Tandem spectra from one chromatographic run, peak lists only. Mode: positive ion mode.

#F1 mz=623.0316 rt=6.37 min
MZ:
540.0042 623.0325 477.9854 558.0143 393.9634 475.9902 455.9814 413.9705 415.9662 351.9518 331.9438 541.0073 289.9301 457.9802 269.9223 291.9268 353.9458 395.9621 329.9474 373.9572 290.9154 311.9374
RelativeIntensity:
1000 892 422 336 257 247 209 159 146 108 103 102 73 66 54 48 47 41 40 40 39 39

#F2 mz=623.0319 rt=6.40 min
MZ:
540.0043 623.0319 477.9854 558.0151 475.9897 455.9832 393.9641 415.9664 413.9701 331.9430 351.9503 541.0088 289.9301 457.9781 353.9464 290.9154 373.9585 269.9246 125.9638 287.9359 291.9268 411.9743
RelativeIntensity:
1000 803 402 329 239 236 230 160 155 122 98 89 80 72 58 57 57 48 48 40 39 38

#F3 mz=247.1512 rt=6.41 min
MZ:
124.0593 148.0623 120.0527 154.0503 107.0301 98.0285 125.0604 165.0904 189.0963 83.0266
RelativeIntensity:
1000 269 132 125 113 82 51 47 43 38

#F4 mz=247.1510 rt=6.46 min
MZ:
124.0586 148.0635 120.0532 154.0505 165.0902 107.0312 83.0266 70.0306 98.0272 217.1112
RelativeIntensity:
1000 233 110 106 94 88 67 41 40 36

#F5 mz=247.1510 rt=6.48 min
MZ:
124.0591 148.0612 120.0525 154.0492 107.0315 98.0285 165.0894 153.0430 172.0885 83.0275 103.0237 189.0909
RelativeIntensity:
1000 236 162 153 98 91 70 58 55 36 36 36

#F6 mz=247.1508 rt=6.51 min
MZ:
124.0594 120.0530 148.0635 154.0505 165.0903 125.0638 98.0301 107.0287 153.0440 172.0896 83.0270 103.0228
RelativeIntensity:
1000 172 164 130 115 69 55 54 47 34 31 25

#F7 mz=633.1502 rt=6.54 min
MZ:
633.1508 357.0569 356.0623 223.0464 284.9970 361.0199 299.0512 343.0040 301.0468 355.0575 300.0420 281.0352 358.0567 225.0407 359.0545 149.0202 287.9924 374.0903
RelativeIntensity:
1000 90 79 38 36 36 31 26 26 25 24 22 21 20 19 19 16 16

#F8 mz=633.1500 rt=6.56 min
MZ:
633.1497 357.0585 299.0494 223.0466 284.9972 355.0623 356.0629 285.9965 300.0553 301.0448 225.0398 286.9939 227.0232 359.0250 373.0887 358.0591 224.0477 361.0131 360.0184 283.0359 226.0221 282.0376
RelativeIntensity:
1000 96 47 41 38 38 37 25 24 23 23 23 22 20 19 17 15 14 14 11 11 11

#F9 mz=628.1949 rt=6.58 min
MZ:
355.0603 299.0505 223.0463 284.9975 356.0620 359.0207 225.0253 357.0580 281.0378 300.0526 371.0927 266.9862 285.9968 226.0281 224.0474 73.0116 167.0327 301.0499 360.0174 207.0136 625.0319 149.0206
RelativeIntensity:
1000 601 518 435 375 276 275 185 159 149 141 134 129 122 120 109 108 83 80 77 76 74

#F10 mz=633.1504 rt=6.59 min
MZ:
633.1508 357.0579 299.0512 356.0604 301.0504 355.0606 223.0451 285.0013 225.0285 286.9951 358.0585 300.0508 285.9996 224.0433 361.0185 373.0924 359.0209 73.0111 149.0208 360.0153 431.0823 283.0378
RelativeIntensity:
1000 84 58 55 50 50 44 41 38 34 32 32 28 27 27 23 18 17 17 15 15 14

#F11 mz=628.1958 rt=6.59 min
MZ:
355.0608 299.0505 223.0460 356.0616 284.9961 225.0249 359.0194 300.0500 357.0565 281.0375 224.0475 266.9864 360.0207 371.0907 285.9950 149.0201 301.0488 167.0344 341.0075 625.0311 373.0753 286.9965
RelativeIntensity:
1000 534 481 365 353 238 225 193 183 135 133 110 109 103 99 96 95 92 90 72 69 65

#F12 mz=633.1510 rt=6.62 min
MZ:
633.1490 357.0574 286.9925 356.0617 301.0470 223.0440 225.0296 227.0228 299.0496 284.9958 73.0119 361.0195 355.0667 224.0476 300.0503 358.0554 360.0214 167.0348 285.9963 359.0553 431.0803 266.9808
RelativeIntensity:
1000 133 64 63 58 57 50 48 46 41 40 38 38 33 32 28 27 25 24 22 20 19

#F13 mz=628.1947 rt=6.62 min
MZ:
355.0621 284.9959 299.0501 223.0466 356.0622 225.0262 281.0389 625.0356 359.0183 300.0497 357.0563 266.9845 286.0027 224.0477 371.0930 625.2897 167.0394 286.9935 286.1614 372.0923 301.0494 73.0119
RelativeIntensity:
1000 525 519 410 395 346 237 232 178 174 151 142 112 103 103 100 95 93 84 80 78 77

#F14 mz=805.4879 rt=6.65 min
MZ:
283.0060 523.4730 805.4846 284.0084 524.4751 184.0520 203.0345 264.9954 285.0068
RelativeIntensity:
1000 192 162 77 69 41 30 24 24

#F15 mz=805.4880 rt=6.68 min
MZ:
283.0064 805.4888 523.4697 284.0106 524.4720 184.0537 285.0119 264.9901 525.4858
RelativeIntensity:
1000 195 172 91 72 31 25 23 22

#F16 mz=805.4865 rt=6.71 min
MZ:
283.0056 523.4689 805.4879 524.4710 284.0096 264.9943 184.0499 285.0114 545.4517 525.4806 401.1950
RelativeIntensity:
1000 207 151 75 66 37 28 25 24 21 20

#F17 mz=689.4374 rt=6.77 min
MZ:
194.9831 495.4385 686.4379 496.4415 689.4420 687.4469 123.0890 521.4526 176.9702 517.4160 195.9872 69.0328 497.4474 523.4647 137.1062 244.8270 95.0531 211.1874 551.4896 111.0877 196.9881 687.4962
RelativeIntensity:
1000 235 150 92 74 53 42 42 39 38 35 34 33 32 31 29 28 27 27 25 23 23

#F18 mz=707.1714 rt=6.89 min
MZ:
707.1694 194.9829 357.0580 355.0617 299.0521 356.0620 361.0171 284.9967 223.0451 509.4535 510.4594 300.0482 301.0522 359.0186 431.0807 225.0431 198.9544 286.9952 371.0918 362.0179 373.0915 537.4883
RelativeIntensity:
1000 249 108 77 66 60 50 43 42 40 37 33 31 30 30 29 26 26 26 25 25 25

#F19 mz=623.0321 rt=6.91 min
MZ:
540.0038 623.0317 477.9852 558.0148 393.9633 475.9893 455.9829 413.9719 415.9658 331.9441 541.0073 351.9517 289.9307 457.9791 287.9359 290.9144 291.9263 269.9227 311.9360 373.9562 333.9391 395.9593
RelativeIntensity:
1000 874 383 342 244 243 219 174 150 127 109 96 86 71 58 58 51 51 49 49 46 46

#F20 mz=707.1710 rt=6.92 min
MZ:
707.1699 194.9832 357.0599 355.0600 223.0448 356.0638 301.0468 361.0215 510.4581 284.9961 359.0202 299.0497 360.0216 358.0576 300.0525 225.0428 509.4550 704.4576 285.9977 371.0950 286.9962 431.0774
RelativeIntensity:
1000 272 92 80 69 61 54 44 44 42 42 39 36 33 32 32 31 30 28 27 25 24

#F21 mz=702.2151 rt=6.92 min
MZ:
194.9831 355.0616 299.0494 359.0195 223.0456 356.0601 284.9978 509.4539 371.0934 225.0260 360.0205 357.0598 429.0813 300.0510 281.0381 510.4571 430.0824 297.0702 285.9986 341.0091 301.0478 266.9861
RelativeIntensity:
1000 718 335 304 288 221 207 194 187 125 121 119 108 93 90 80 76 72 67 65 62 60

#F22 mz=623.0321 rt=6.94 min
MZ:
540.0035 623.0317 477.9858 558.0145 393.9643 475.9902 455.9827 413.9703 331.9438 415.9669 541.0057 351.9501 289.9313 457.9800 287.9362 290.9161 373.9559 352.9350 329.9467 269.9234 395.9587 291.9264
RelativeIntensity:
1000 816 386 303 261 233 203 170 137 132 109 95 71 67 55 53 51 45 44 43 43 42

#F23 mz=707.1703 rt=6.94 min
MZ:
707.1700 194.9832 357.0579 355.0605 356.0602 361.0166 223.0473 300.0508 510.4601 704.4567 359.0219 509.4550 299.0508 225.0365 301.0494 195.9855 224.0477 360.0223 284.9965 431.0777 285.9982 537.4838
RelativeIntensity:
1000 413 109 98 95 65 62 58 57 52 49 44 44 40 38 36 35 34 33 29 26 23

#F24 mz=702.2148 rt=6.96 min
MZ:
194.9828 355.0612 509.4538 299.0511 359.0201 284.9972 223.0464 510.4579 356.0601 371.0927 357.0586 281.0381 360.0187 300.0521 225.0280 195.9865 531.4349 176.9715 429.0834 149.0206 301.0523 430.0824
RelativeIntensity:
1000 238 160 124 97 91 84 82 73 52 51 46 42 38 37 34 34 33 33 26 23 23

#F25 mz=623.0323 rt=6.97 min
MZ:
540.0038 623.0316 477.9857 558.0150 393.9635 475.9895 455.9837 413.9708 415.9671 331.9437 351.9519 541.0051 289.9312 457.9787 290.9147 269.9233 287.9351 395.9594 478.9873 125.9647 353.9474 373.9560
RelativeIntensity:
1000 846 383 302 230 227 176 164 131 109 108 88 69 61 59 48 46 43 41 40 39 38

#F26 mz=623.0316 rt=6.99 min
MZ:
540.0036 623.0313 477.9850 558.0150 475.9897 393.9638 455.9838 413.9701 415.9652 331.9446 541.0059 351.9508 457.9775 289.9305 353.9469 373.9565 290.9147 269.9223 333.9397 329.9476 125.9646 395.9601
RelativeIntensity:
1000 823 388 336 245 243 203 146 140 120 102 97 77 73 54 52 51 48 44 44 41 40

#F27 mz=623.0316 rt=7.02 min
MZ:
540.0040 623.0316 477.9861 558.0154 393.9628 475.9904 455.9828 413.9713 331.9443 415.9669 541.0050 351.9521 289.9309 457.9795 395.9591 373.9566 290.9142 287.9347 353.9473 478.9833 291.9248 559.0164
RelativeIntensity:
1000 775 364 321 234 230 189 135 128 125 98 82 69 67 46 45 42 41 41 40 37 36

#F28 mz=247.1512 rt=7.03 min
MZ:
124.0591 148.0628 154.0508 165.0903 120.0528 107.0290 125.0640 189.0943 83.0280 149.0657 103.0219 98.0295
RelativeIntensity:
1000 194 105 95 78 74 58 49 46 33 24 20

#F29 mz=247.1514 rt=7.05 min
MZ:
124.0594 148.0625 120.0523 165.0909 154.0498 107.0304 125.0626 83.0272 153.0439 98.0288 149.0621
RelativeIntensity:
1000 334 103 92 86 72 70 48 40 37 32

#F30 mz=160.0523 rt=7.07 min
MZ:
130.0389 160.0522 143.0478 117.0291 132.0534 115.0257 120.0270 144.0495 103.0235
RelativeIntensity:
1000 274 243 170 143 120 58 46 45

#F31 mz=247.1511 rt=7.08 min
MZ:
124.0594 148.0626 107.0305 120.0531 165.0914 154.0484 83.0264 125.0632 103.0253 189.0939 98.0263
RelativeIntensity:
1000 219 103 71 70 66 45 40 27 24 23

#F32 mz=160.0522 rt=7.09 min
MZ:
130.0387 160.0520 143.0464 131.0420 132.0527 115.0248 117.0286 142.0402 158.0396 103.0232
RelativeIntensity:
1000 375 243 169 155 141 94 73 63 52

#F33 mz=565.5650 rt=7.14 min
MZ:
310.2987 282.2659 283.2700 327.3243 299.2946 309.3136 281.2806 311.2993 328.3336 300.2974 284.2755 344.1700 312.3126 565.5571
RelativeIntensity:
1000 933 253 215 162 160 155 148 78 67 56 37 34 29

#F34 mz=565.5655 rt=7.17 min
MZ:
310.2997 282.2669 311.3014 283.2698 327.3260 299.2936 309.3137 281.2813 284.2810 328.3295 300.2953 312.3112 565.5657 233.1098 563.3682
RelativeIntensity:
1000 976 302 284 261 175 172 164 87 60 50 43 27 21 21

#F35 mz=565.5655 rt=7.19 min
MZ:
282.2665 310.2992 311.3011 327.3280 283.2701 299.2932 281.2820 309.3151 565.5627 312.3153 328.3289 284.2799 300.2979
RelativeIntensity:
1000 973 294 294 278 227 184 146 102 70 58 38 35

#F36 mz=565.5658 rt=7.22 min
MZ:
282.2666 310.2993 311.3023 283.2698 299.2917 309.3141 281.2814 327.3258 328.3299 300.2997 565.5632 284.2786 312.3051
RelativeIntensity:
1000 999 232 217 189 178 173 167 79 76 52 49 48

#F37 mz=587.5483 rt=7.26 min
MZ:
587.5488 558.0132 419.1135 531.2468 585.4894 229.1368 475.1742 437.1841
RelativeIntensity:
1000 27 23 19 17 16 15 10

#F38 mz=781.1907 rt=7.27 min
MZ:
781.1904 357.0588 355.0607 356.0610 299.0498 361.0172 301.0488 359.0205 300.0520 373.0928 284.9973 223.0446 360.0224 371.0921 225.0415 358.0584 725.4373 286.9931 372.0926 523.4651 266.9862 430.0796
RelativeIntensity:
1000 221 209 188 161 105 90 87 82 82 79 79 78 78 69 66 55 50 48 47 41 38

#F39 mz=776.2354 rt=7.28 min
MZ:
355.0609 299.0502 359.0205 356.0618 223.0457 284.9978 371.0926 429.0820 357.0603 225.0262 281.0373 360.0193 341.0074 430.0818 300.0514 372.0961 301.0463 297.0706 373.0852 431.0809 361.0203 167.0335
RelativeIntensity:
1000 437 406 331 308 261 258 234 214 183 175 149 144 117 117 106 104 90 87 85 82 79

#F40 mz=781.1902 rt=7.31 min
MZ:
781.1902 355.0591 357.0573 299.0485 356.0599 223.0460 359.0213 725.4408 361.0150 358.0607 360.0183 301.0467 523.4657 300.0516 284.9955 371.0919 373.0916 509.4513 266.9848 341.0101 281.0434 286.0005
RelativeIntensity:
1000 265 260 220 196 158 150 149 146 141 132 128 120 109 100 93 90 90 87 86 81 78

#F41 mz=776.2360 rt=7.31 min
MZ:
355.0611 359.0190 299.0488 356.0621 223.0455 371.0959 429.0839 300.0504 357.0592 360.0212 341.0128 281.0376 149.0212 167.0323 284.9971 358.0603 430.0834 297.0692 372.0974 361.0167 184.0536 225.0270
RelativeIntensity:
1000 610 528 431 300 269 243 228 225 180 174 170 164 153 145 144 137 134 124 111 105 94

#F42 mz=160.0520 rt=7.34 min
MZ:
130.0385 160.0533 143.0483 117.0287 131.0428 115.0242 132.0564 120.0274 144.0497 118.0315 142.0408 116.0302 140.0309
RelativeIntensity:
1000 294 244 177 158 147 138 67 57 57 54 50 49

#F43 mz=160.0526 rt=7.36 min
MZ:
130.0379 160.0519 143.0479 132.0554 115.0263 117.0277 142.0405 158.0378 131.0445 120.0304 103.0245 118.0355 105.0391
RelativeIntensity:
1000 315 307 208 197 139 113 87 69 54 54 46 46

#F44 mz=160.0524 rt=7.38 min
MZ:
130.0379 160.0522 143.0471 132.0553 117.0290 131.0417 115.0249 142.0376 133.0287
RelativeIntensity:
1000 506 355 327 132 106 88 58 55

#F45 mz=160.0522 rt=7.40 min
MZ:
130.0391 160.0526 143.0468 115.0256 117.0277 132.0538 131.0425 89.0055 116.0243
RelativeIntensity:
1000 378 232 212 138 135 62 52 45

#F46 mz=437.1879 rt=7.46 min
MZ:
437.1860 267.0962 435.2164
RelativeIntensity:
1000 101 52

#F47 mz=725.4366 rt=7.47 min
MZ:
725.4360 198.9539 685.4364 686.4408 495.2672 216.9697 551.3290 483.2087 475.2422 194.9825 355.2739 287.1835 663.4481 341.2628 509.4512 273.1689 607.3934 190.8820 687.4372 723.3680 496.2661 552.3344
RelativeIntensity:
1000 817 649 301 108 89 88 61 59 53 53 49 49 48 48 45 43 43 42 41 40 39

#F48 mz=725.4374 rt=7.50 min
MZ:
725.4373 198.9548 685.4363 686.4472 497.2198 216.9679 551.4966 551.3310 495.2559 176.9721 475.2352 461.2244 483.2071 723.3325 190.8806 409.1647 587.5529 687.4333 723.2045 496.2674 607.3930 722.3951
RelativeIntensity:
1000 906 385 147 135 86 63 62 55 50 46 45 45 43 39 37 37 37 35 35 35 33

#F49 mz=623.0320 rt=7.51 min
MZ:
540.0040 623.0308 477.9848 558.0140 475.9889 393.9637 455.9834 413.9691 415.9655 541.0086 331.9423 351.9501 457.9794 289.9305 353.9479 290.9141 269.9228 373.9575 333.9402 287.9356 125.9636 395.9587
RelativeIntensity:
1000 916 404 314 223 218 207 140 127 122 116 90 88 71 49 47 46 46 44 44 42 41

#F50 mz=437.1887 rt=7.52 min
MZ:
437.1864 435.2636 303.1030 326.1950
RelativeIntensity:
1000 100 79 49

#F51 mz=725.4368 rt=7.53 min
MZ:
725.4365 198.9547 685.4409 686.4392 216.9659 497.2227 483.1981 355.2733 341.2549 461.2190 475.2462 229.1375 587.5671 722.3927 437.1876 495.2619 551.3184 199.9584 273.1693 95.0523 484.2076 287.1820
RelativeIntensity:
1000 754 268 108 81 73 58 50 45 43 43 40 38 37 36 36 36 36 34 29 29 28

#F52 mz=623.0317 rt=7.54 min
MZ:
540.0036 623.0323 477.9860 558.0161 475.9896 455.9826 393.9647 413.9707 415.9671 331.9446 351.9503 541.0056 289.9305 457.9796 353.9461 373.9542 125.9638 287.9366 478.9825 395.9604 291.9263 329.9508
RelativeIntensity:
1000 769 408 315 255 221 217 149 132 129 94 93 85 61 57 54 50 49 48 45 45 42

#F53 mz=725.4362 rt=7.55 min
MZ:
725.4364 198.9550 685.4443 216.9665 686.4412 461.2242 355.2747 119.0575 483.2046 341.2565 299.2494 722.3726 537.4877 409.1648 176.9722 199.9573 723.5019 495.2565 687.4465 475.2374 423.1888 538.4975
RelativeIntensity:
1000 979 217 132 120 107 71 69 65 57 53 42 41 40 39 39 37 36 35 35 34 34

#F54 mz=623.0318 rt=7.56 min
MZ:
540.0043 623.0320 477.9845 558.0156 393.9630 475.9909 455.9830 413.9713 331.9441 415.9660 541.0045 351.9507 289.9305 457.9778 353.9463 287.9352 290.9149 395.9600 269.9240 373.9533 478.9815 349.9553
RelativeIntensity:
1000 865 399 320 259 237 208 150 149 140 92 90 77 66 60 53 52 48 46 44 43 43

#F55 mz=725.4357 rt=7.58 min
MZ:
725.4357 198.9553 685.4318 216.9683 461.2216 686.4421 551.5108 190.8806 687.4401 119.0598 355.2777 483.2045 299.2427 551.3280 509.4578 313.2619
RelativeIntensity:
1000 655 227 103 95 80 79 50 41 40 39 39 33 31 30 30

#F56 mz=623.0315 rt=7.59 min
MZ:
540.0042 623.0319 477.9857 558.0145 475.9886 393.9631 413.9702 455.9835 415.9657 331.9438 351.9524 541.0063 457.9790 289.9306 353.9478 291.9258 290.9143 287.9359 395.9584 373.9547 329.9489 349.9552
RelativeIntensity:
1000 850 376 332 226 213 172 170 134 118 96 85 83 76 58 49 47 46 44 44 44 43

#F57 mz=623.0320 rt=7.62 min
MZ:
540.0039 623.0323 477.9848 558.0157 393.9625 475.9889 455.9829 413.9711 331.9438 415.9668 351.9525 541.0070 457.9800 289.9318 290.9156 395.9585 478.9895 373.9567 333.9385 269.9222 287.9340 391.9673
RelativeIntensity:
1000 845 451 319 265 260 189 158 142 141 112 105 73 63 57 50 47 46 46 44 43 43

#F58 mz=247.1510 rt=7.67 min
MZ:
124.0595 148.0625 107.0303 165.0916 125.0630 120.0543 83.0272 98.0273 70.0305 65.9967
RelativeIntensity:
1000 304 109 80 63 50 35 30 23 22

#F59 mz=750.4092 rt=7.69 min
MZ:
709.3821 711.3815 710.3843 712.3854 194.9834 693.3493 747.4875 713.3806
RelativeIntensity:
1000 628 463 188 51 28 27 22

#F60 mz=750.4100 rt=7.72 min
MZ:
709.3810 711.3818 710.3851 712.3826 194.9836 713.3775 709.3074 124.0575 695.3470 747.4767
RelativeIntensity:
1000 604 590 216 64 46 28 25 21 21

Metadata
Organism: Staphylococcus sp.
Acquired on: impact HD
Preparation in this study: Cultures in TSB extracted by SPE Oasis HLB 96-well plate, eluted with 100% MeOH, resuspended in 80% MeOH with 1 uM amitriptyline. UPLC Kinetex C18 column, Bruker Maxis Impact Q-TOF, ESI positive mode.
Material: culture extract of skin isolate
Extract: SPE HLB, 100% MeOH elution
Medium: TSB
Setting: human skin isolate
Project: Human Skin Microbiome Isolates
